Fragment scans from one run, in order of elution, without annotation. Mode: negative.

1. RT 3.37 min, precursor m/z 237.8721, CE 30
peaks = [(51.5537, 39), (52.9924, 37), (98.0116, 43), (106.4607, 38), (107.6535, 44), (113.7891, 35), (136.6162, 33), (237.8727, 100)]

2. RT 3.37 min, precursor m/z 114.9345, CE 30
peaks = [(44.9984, 12), (74.6606, 10), (77.7157, 10), (93.7130, 11), (102.9892, 12), (114.9345, 100)]

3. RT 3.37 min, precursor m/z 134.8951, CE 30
peaks = [(92.0263, 1), (134.8952, 100)]

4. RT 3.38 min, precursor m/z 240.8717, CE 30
peaks = [(51.5553, 17), (83.9872, 19), (84.7530, 21), (87.7289, 21), (109.3267, 20), (147.5868, 19), (240.8726, 100)]

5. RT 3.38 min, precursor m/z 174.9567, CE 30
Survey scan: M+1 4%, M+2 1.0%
peaks = [(44.9984, 22), (118.9668, 8), (130.0597, 2), (146.9617, 100), (174.9568, 8)]

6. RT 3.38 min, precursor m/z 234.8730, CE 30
peaks = [(50.3423, 28), (77.5746, 27), (93.0021, 31), (97.8248, 30), (100.1652, 30), (118.6851, 29), (234.8729, 100)]

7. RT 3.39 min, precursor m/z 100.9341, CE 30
peaks = [(57.0351, 33), (59.0142, 46), (73.0297, 100), (100.9338, 74)]

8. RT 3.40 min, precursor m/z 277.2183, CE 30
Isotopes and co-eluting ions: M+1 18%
peaks = [(98.9021, 72), (98.9678, 70), (107.0320, 75), (277.2205, 100)]

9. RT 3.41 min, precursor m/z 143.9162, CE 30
peaks = [(99.9262, 100), (100.9265, 3), (143.9163, 28)]

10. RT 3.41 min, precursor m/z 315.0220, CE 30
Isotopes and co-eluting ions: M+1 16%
peaks = [(58.5547, 96), (62.3450, 100), (128.2689, 91)]

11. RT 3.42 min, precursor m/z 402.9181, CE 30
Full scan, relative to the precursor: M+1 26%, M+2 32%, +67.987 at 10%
peaks = [(92.1275, 25), (158.9794, 49), (174.9576, 100), (288.9384, 49)]

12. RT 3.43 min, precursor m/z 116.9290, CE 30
peaks = [(73.0298, 2), (99.9262, 2), (116.9290, 100)]

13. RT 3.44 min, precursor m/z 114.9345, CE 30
peaks = [(54.1284, 10), (66.8852, 11), (74.4672, 11), (102.9892, 28), (114.9347, 100)]

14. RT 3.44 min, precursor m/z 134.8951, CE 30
peaks = [(92.0258, 1), (134.8952, 100)]

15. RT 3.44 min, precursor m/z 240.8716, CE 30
peaks = [(99.0297, 15), (101.0361, 17), (240.8720, 100)]

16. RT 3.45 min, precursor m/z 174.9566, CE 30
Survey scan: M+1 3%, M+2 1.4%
peaks = [(44.9984, 20), (118.9669, 9), (130.0594, 2), (146.9617, 100), (174.9566, 9)]

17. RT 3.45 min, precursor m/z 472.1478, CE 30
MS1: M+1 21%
peaks = [(74.9268, 74), (164.0370, 100), (166.5472, 78), (177.5944, 82), (201.3927, 68)]

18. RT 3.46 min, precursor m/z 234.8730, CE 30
peaks = [(64.4114, 34), (96.3589, 40), (147.4920, 32), (234.8737, 100)]

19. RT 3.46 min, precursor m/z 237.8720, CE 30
peaks = [(64.2751, 26), (139.7635, 24), (169.7059, 26), (237.8725, 100)]

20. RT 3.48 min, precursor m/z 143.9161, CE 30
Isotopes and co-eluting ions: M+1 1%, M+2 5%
peaks = [(99.9262, 100), (100.9264, 3), (143.9162, 28)]

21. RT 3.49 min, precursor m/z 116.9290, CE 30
peaks = [(73.0298, 2), (99.9262, 2), (116.9290, 100)]

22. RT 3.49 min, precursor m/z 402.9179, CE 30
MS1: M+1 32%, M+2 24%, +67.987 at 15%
peaks = [(114.0848, 27), (158.9792, 79), (174.9572, 100), (252.0137, 28), (288.9351, 43), (309.0794, 25)]

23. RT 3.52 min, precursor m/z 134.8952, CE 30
peaks = [(83.0084, 1), (84.0995, 1), (92.0255, 1), (99.9253, 1), (134.8952, 100)]

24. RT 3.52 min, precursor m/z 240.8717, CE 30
peaks = [(58.3079, 19), (73.6167, 17), (240.8716, 100)]

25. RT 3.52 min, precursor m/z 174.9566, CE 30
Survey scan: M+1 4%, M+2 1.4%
peaks = [(44.9984, 21), (118.9667, 8), (130.0594, 2), (146.9617, 100), (174.9565, 8)]

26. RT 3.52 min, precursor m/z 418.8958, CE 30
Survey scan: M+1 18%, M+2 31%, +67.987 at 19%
peaks = [(78.8746, 20), (83.0428, 21), (174.9564, 100), (261.1187, 18), (297.1760, 18)]

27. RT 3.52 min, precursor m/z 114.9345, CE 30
peaks = [(43.9438, 9), (86.9942, 11), (102.9890, 18), (114.9346, 100)]

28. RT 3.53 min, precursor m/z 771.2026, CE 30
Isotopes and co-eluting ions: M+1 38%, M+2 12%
peaks = [(120.3824, 52), (201.9240, 63), (225.3603, 68), (234.0430, 60), (383.0801, 100)]

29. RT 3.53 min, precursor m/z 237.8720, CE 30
peaks = [(86.0224, 26), (88.3325, 29), (88.7527, 30), (111.8119, 28), (173.6233, 31), (237.8727, 100)]

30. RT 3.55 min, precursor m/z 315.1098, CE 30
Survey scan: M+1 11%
peaks = [(115.9638, 98), (191.8479, 100), (221.8477, 93), (249.1163, 100)]

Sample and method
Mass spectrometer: Thermo Orbitrap Exploris 120
Study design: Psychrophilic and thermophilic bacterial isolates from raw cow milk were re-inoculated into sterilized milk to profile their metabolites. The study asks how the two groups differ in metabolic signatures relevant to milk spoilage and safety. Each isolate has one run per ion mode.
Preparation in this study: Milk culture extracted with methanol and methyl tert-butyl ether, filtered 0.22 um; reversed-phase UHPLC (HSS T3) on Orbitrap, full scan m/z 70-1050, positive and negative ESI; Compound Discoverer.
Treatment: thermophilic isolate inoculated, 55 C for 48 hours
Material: sterilized milk culture
Method: negative ion mode
Strain: isolate BR2
Group: thermophile
Title: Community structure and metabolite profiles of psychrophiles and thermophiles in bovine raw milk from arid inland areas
